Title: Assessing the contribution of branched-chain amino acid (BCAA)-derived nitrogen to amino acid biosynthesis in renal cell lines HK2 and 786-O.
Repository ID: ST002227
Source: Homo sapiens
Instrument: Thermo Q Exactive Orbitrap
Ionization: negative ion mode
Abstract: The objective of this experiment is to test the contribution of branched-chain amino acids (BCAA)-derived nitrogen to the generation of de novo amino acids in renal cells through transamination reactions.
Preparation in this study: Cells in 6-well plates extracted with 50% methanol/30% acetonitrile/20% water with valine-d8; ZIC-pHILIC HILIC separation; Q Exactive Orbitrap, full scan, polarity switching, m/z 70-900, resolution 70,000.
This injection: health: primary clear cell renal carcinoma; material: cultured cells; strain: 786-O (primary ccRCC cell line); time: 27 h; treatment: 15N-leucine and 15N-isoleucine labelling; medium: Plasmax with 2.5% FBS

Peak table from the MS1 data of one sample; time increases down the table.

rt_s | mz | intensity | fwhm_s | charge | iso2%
354 | 136.877 | 1.2e5 | 15 | - | -
354 | 180.926 | 9.6e4 | 13 | - | -
354 | 215.781 | 8.8e4 | 13 | - | -
354 | 211.786 | 6.8e4 | 15 | - | -
355 | 94.925 | 3.9e5 | 6 | - | -
355 | 85.029 | 2.8e5 | 15 | - | -
355 | 76.970 | 1.9e5 | 6 | - | -
355 | 213.783 | 1.2e5 | 14 | - | -
355 | 94.993 | 7.3e4 | 30 | - | -
355 | 198.892 | 6.3e4 | 11 | - | -
355 | 304.856 | 5.3e4 | 9 | - | -
357 | 151.061 | 7.3e4 | 16 | - | -
357 | 180.066 | 6.3e4 | 109 | - | -
357 | 238.884 | 5.4e4 | 9 | - | -
357 | 219.206 | 4.8e4 | 11 | - | -
357 | 258.847 | 4.7e4 | 11 | - | -
357 | 442.865 | 4.6e4 | 19 | - | -
358 | 78.919 | 1.9e5 | 8 | - | -
359 | 176.825 | 5.2e4 | 11 | - | -
360 | 92.928 | 8.0e5 | 6 | - | -
360 | 103.999 | 5.0e5 | 9 | - | -
360 | 248.973 | 3.1e5 | 145 | - | -
360 | 168.836 | 3.1e5 | 39 | - | -
360 | 197.807 | 1.5e5 | 16 | - | -
360 | 115.053 | 1.3e5 | 5 | - | -
360 | 195.810 | 1.2e5 | 9 | - | -
360 | 199.804 | 8.2e4 | 10 | - | -
360 | 227.128 | 5.1e4 | 13 | - | -
362 | 173.828 | 5.5e5 | 29 | - | -
362 | 170.833 | 5.2e5 | 39 | - | -
362 | 95.980 | 2.8e5 | 55 | - | -
362 | 172.829 | 2.4e5 | 40 | - | -
362 | 346.878 | 1.9e5 | 20 | 1 | 47
362 | 174.839 | 9.9e4 | 20 | - | -
362 | 172.842 | 9.0e4 | 23 | - | -
362 | 325.183 | 4.9e4 | 8 | - | -
362 | 132.873 | 4.9e4 | 34 | - | -
362 | 219.142 | 4.9e4 | 29 | - | -
363 | 94.925 | 6.6e5 | 8 | - | -
363 | 76.970 | 1.9e5 | 5 | - | -
